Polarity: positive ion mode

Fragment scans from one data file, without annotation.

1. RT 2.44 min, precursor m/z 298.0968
# top (50-100%)
136.0618
# high (15-50%)
298.0966

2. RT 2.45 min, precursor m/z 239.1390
# top (50-100%)
239.1391
# high (15-50%)
221.1285

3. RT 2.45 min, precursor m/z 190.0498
# top (50-100%)
190.0499	162.0550

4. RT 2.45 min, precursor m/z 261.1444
# top (50-100%)
261.1444

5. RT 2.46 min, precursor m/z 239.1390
# top (50-100%)
239.1390

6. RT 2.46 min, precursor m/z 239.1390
# top (50-100%)
239.1389
# mid (4-15%)
221.1284

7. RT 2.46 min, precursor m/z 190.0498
# top (50-100%)
190.0499
# high (15-50%)
162.0550

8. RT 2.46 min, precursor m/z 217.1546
# top (50-100%)
217.1583	200.1280

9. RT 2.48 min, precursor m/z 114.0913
# top (50-100%)
114.0914
# low (0-4%)
114.0553

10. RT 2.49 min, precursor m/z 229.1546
# top (50-100%)
229.1546

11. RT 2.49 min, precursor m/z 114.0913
# top (50-100%)
114.0914
# low (0-4%)
72.0808

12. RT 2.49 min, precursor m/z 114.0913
# top (50-100%)
114.0914
# mid (4-15%)
114.0551

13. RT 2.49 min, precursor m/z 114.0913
# top (50-100%)
114.0914
# mid (4-15%)
114.0550

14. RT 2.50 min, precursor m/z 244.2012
# top (50-100%)
77.0913
# high (15-50%)
244.2015

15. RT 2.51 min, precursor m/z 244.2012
# top (50-100%)
77.0913
# high (15-50%)
244.2015

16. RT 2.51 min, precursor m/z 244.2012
# top (50-100%)
77.0912
# mid (4-15%)
92.1102	59.0677

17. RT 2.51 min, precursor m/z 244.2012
# top (50-100%)
77.0913
# high (15-50%)
244.2014
# mid (4-15%)
139.1191

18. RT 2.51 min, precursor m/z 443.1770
# top (50-100%)
443.1779
# high (15-50%)
425.1664	312.0826	284.0876	110.0712

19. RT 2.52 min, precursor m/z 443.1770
# top (50-100%)
443.1771
# high (15-50%)
110.0712

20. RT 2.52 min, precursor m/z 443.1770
# top (50-100%)
110.0712
# high (15-50%)
443.1772	312.0824	111.0553

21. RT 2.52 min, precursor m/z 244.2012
# top (50-100%)
77.0913
# high (15-50%)
244.2014

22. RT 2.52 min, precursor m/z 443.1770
# top (50-100%)
443.1779
# high (15-50%)
425.1662	312.0825	284.0877	110.0712

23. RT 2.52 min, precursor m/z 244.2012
# top (50-100%)
77.0912
# mid (4-15%)
244.2017	92.1102	59.0677

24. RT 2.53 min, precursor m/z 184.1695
# top (50-100%)
184.1696	128.1070

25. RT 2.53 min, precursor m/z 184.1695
# top (50-100%)
184.1695	128.1070

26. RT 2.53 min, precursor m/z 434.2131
# top (50-100%)
434.2134
# high (15-50%)
416.2027	249.0871	129.1023	84.0808
# mid (4-15%)
303.1186	285.1080

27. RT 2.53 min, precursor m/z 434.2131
# top (50-100%)
434.2133

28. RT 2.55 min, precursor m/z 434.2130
# top (50-100%)
434.2132
# high (15-50%)
249.0870	129.1022	84.0807
# mid (4-15%)
416.2024	303.1188	285.1081	260.1969

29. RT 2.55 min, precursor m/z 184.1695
# top (50-100%)
184.1695

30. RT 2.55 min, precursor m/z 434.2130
# top (50-100%)
84.0808
# high (15-50%)
434.2137	249.0870	129.1023

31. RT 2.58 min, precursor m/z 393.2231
# top (50-100%)
393.2231

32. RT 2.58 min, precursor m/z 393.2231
# top (50-100%)
309.1808	150.0913	72.0808
# high (15-50%)
357.2021

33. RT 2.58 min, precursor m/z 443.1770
# top (50-100%)
443.1771
# high (15-50%)
425.1665	312.0824	284.0878	110.0713

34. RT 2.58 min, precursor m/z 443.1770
# top (50-100%)
443.1771
# high (15-50%)
425.1663	110.0712

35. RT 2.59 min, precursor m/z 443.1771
# top (50-100%)
443.1770

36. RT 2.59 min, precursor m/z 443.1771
# top (50-100%)
110.0713
# high (15-50%)
443.1768	425.1660	156.0768

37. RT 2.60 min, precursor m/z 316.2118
# top (50-100%)
316.2118

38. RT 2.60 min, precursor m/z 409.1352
# top (50-100%)
205.0608

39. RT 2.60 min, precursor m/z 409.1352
# top (50-100%)
205.0607

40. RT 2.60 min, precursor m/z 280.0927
# top (50-100%)
280.0927

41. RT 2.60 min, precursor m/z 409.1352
# top (50-100%)
205.0609	70.0651

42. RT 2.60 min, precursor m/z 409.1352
# top (50-100%)
280.0930	205.0608

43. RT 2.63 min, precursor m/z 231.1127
# top (50-100%)
231.1127

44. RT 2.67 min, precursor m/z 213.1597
# top (50-100%)
181.1335
# mid (4-15%)
213.1599

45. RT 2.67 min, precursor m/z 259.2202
# top (50-100%)
92.1102
# high (15-50%)
259.2202

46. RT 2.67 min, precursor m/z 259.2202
# top (50-100%)
92.1102
# mid (4-15%)
259.2204	74.0866

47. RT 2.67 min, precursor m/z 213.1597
# top (50-100%)
213.1597

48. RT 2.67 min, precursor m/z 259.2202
# top (50-100%)
92.1102
# high (15-50%)
259.2202
# low (0-4%)
139.1191

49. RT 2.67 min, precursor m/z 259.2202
# top (50-100%)
92.1102
# high (15-50%)
259.2202
# low (0-4%)
139.1191

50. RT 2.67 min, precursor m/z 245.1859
# top (50-100%)
86.0964
# high (15-50%)
245.1859

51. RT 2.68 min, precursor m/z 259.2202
# top (50-100%)
259.2202
# mid (4-15%)
258.2166

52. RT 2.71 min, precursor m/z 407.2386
# top (50-100%)
407.2386

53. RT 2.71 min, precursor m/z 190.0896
# top (50-100%)
190.0896

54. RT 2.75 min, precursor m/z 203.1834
# top (50-100%)
203.0822
# high (15-50%)
203.1836

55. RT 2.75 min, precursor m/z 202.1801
# top (50-100%)
202.1801

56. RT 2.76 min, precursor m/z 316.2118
# top (50-100%)
316.2118

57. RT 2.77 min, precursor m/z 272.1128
# top (50-100%)
272.1128

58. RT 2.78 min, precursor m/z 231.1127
# top (50-100%)
231.1127

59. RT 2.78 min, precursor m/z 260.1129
# top (50-100%)
260.1129

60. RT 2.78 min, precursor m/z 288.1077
# top (50-100%)
288.1077

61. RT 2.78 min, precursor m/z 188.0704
# top (50-100%)
188.0707	170.0602

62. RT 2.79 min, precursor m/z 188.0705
# top (50-100%)
188.0708
# high (15-50%)
170.0602

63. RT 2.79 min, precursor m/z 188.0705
# top (50-100%)
188.0707
# high (15-50%)
170.0602

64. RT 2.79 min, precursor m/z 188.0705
# top (50-100%)
188.0705

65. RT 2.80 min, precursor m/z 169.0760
# top (50-100%)
169.0759
# mid (4-15%)
109.0647
# low (0-4%)
123.0803

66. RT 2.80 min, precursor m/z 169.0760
# top (50-100%)
169.0748
# high (15-50%)
109.0648
# mid (4-15%)
123.0805	81.0698

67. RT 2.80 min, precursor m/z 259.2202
# top (50-100%)
122.0712	92.1102	86.0964	81.0447
# high (15-50%)
259.2197	242.1020

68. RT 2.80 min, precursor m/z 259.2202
# top (50-100%)
81.0447
# high (15-50%)
122.0713	92.1102
# mid (4-15%)
86.0965

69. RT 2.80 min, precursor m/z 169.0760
# top (50-100%)
169.0761
# low (0-4%)
123.0801	109.0648	81.0698

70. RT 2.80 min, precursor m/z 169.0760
# top (50-100%)
169.0760
# mid (4-15%)
109.0648
# low (0-4%)
123.0804	81.0699	43.0178

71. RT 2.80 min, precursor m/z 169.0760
# top (50-100%)
169.0760
# low (0-4%)
123.0806	109.0648	81.0698	43.0178

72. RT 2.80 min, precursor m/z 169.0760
# top (50-100%)
169.0760
# mid (4-15%)
123.0805	109.0647
# low (0-4%)
81.0699	43.0178

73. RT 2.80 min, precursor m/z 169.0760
# top (50-100%)
169.0756
# high (15-50%)
123.0804	109.0648
# mid (4-15%)
81.0699	43.0178

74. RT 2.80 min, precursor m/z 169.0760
# top (50-100%)
169.0754
# high (15-50%)
123.0804	109.0648	81.0699	43.0178
